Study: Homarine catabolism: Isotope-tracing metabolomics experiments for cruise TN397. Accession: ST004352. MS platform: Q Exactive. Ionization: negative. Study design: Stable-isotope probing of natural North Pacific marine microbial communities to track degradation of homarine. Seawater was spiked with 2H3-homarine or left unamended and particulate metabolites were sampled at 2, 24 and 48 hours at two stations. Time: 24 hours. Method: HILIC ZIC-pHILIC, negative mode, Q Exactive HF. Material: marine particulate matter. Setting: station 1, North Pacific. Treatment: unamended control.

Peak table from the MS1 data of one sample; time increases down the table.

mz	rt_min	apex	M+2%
357.9819	10.68	8.4e4	-
436.4879	10.68	7.2e4	-
600.4915	10.68	4.5e4	-
174.0769	10.70	7.9e4	-
144.8688	10.71	2.1e5	-
146.8659	10.71	2.1e5	-
305.0882	10.71	1.1e5	-
99.0187	10.71	7.8e4	-
124.0063	10.73	2.3e5	-
113.9228	10.73	6.4e4	-
114.9193	10.74	1.3e5	-
96.9210	10.74	9.1e4	-
148.8629	10.74	6.9e4	-
126.9025	10.76	1.5e5	-
128.8996	10.76	9.7e4	-
100.9700	10.76	5.4e4	-
91.0290	10.78	2.8e5	-
99.0187	10.78	1.1e5	-
96.9183	10.78	7.2e4	-
118.0500	10.78	5.5e4	-
291.0668	10.78	4.8e4	-
94.9240	10.79	4.1e5	-
134.8827	10.81	2.9e5	-
289.0700	10.81	9.2e4	-
330.9196	10.81	7.8e4	-
92.9588	10.82	3.7e5	33
136.8908	10.82	1.2e5	-
159.9047	10.82	1.1e5	-
217.0483	10.82	9.0e4	-
286.9123	10.82	8.3e4	-
288.9092	10.82	6.3e4	-
132.8669	10.82	6.2e4	-
126.0022	10.82	4.6e4	-
210.9315	10.84	3.9e5	-
134.8937	10.84	3.8e5	-
182.9296	10.84	1.2e5	-
108.9364	10.84	1.0e5	-
209.9339	10.85	8.5e4	-
74.9608	10.85	5.7e4	-
167.8361	10.85	5.4e4	-
100.0029	10.85	5.3e4	-
169.8335	10.85	4.3e4	-
211.9312	10.85	4.2e4	-
134.9595	10.87	1.0e5	-
133.0398	10.87	9.4e4	-
225.0892	10.87	5.8e4	-
132.0194	10.87	4.6e4	-
181.0715	10.88	7.1e4	-
232.9247	10.88	6.4e4	-
142.0402	10.88	4.4e4	-
92.0243	10.90	5.0e5	-
179.0569	10.90	6.0e4	-
200.0939	10.90	5.7e4	-
210.0783	10.90	4.5e4	-
204.0887	10.90	4.4e4	-
129.0184	10.91	4.5e5	-
85.0283	10.91	1.8e5	-
216.0890	10.91	6.1e4	-
119.0605	10.91	5.5e4	-
191.0934	10.91	4.8e4	-
122.0350	10.93	3.2e5	-
108.0192	10.93	2.2e5	-
189.0777	10.93	1.3e5	-
177.0776	10.93	1.3e5	-
114.0186	10.93	1.2e5	-
160.0621	10.93	6.2e4	-
112.0394	10.93	5.4e4	-
183.0671	10.93	4.7e4	-
158.0464	10.93	4.6e4	-
191.0569	10.93	4.4e4	-
93.0196	10.93	4.3e4	-
158.0716	10.93	4.3e4	-
61.0013	10.94	2.7e5	-
87.0076	10.94	1.7e5	-
140.0457	10.94	7.9e4	-
137.0460	10.94	5.5e4	-
126.0300	10.94	4.3e4	-
61.0269	10.98	7.5e4	-
213.0735	10.98	7.4e4	-
150.9496	10.98	5.0e4	-
115.0503	10.98	4.7e4	-
135.9701	10.99	6.3e4	-
107.0369	10.99	5.0e4	-
61.0096	11.01	5.6e4	-
134.9810	11.02	7.4e4	-
154.0614	11.02	6.6e4	-
235.9536	11.02	4.8e4	-
61.0430	11.02	4.5e4	-
91.0210	11.04	2.2e5	-
95.9750	11.07	2.7e5	-
154.9466	11.09	2.1e5	-
61.0359	11.09	8.9e4	-
133.9842	11.09	6.5e4	-
210.0593	11.10	5.5e4	-
321.0498	11.12	6.2e4	-
76.9868	11.15	2.3e5	-
116.0343	11.15	4.8e4	-
190.9744	11.15	4.8e4	-
98.0348	11.18	4.7e4	-
61.0087	11.18	4.3e4	-
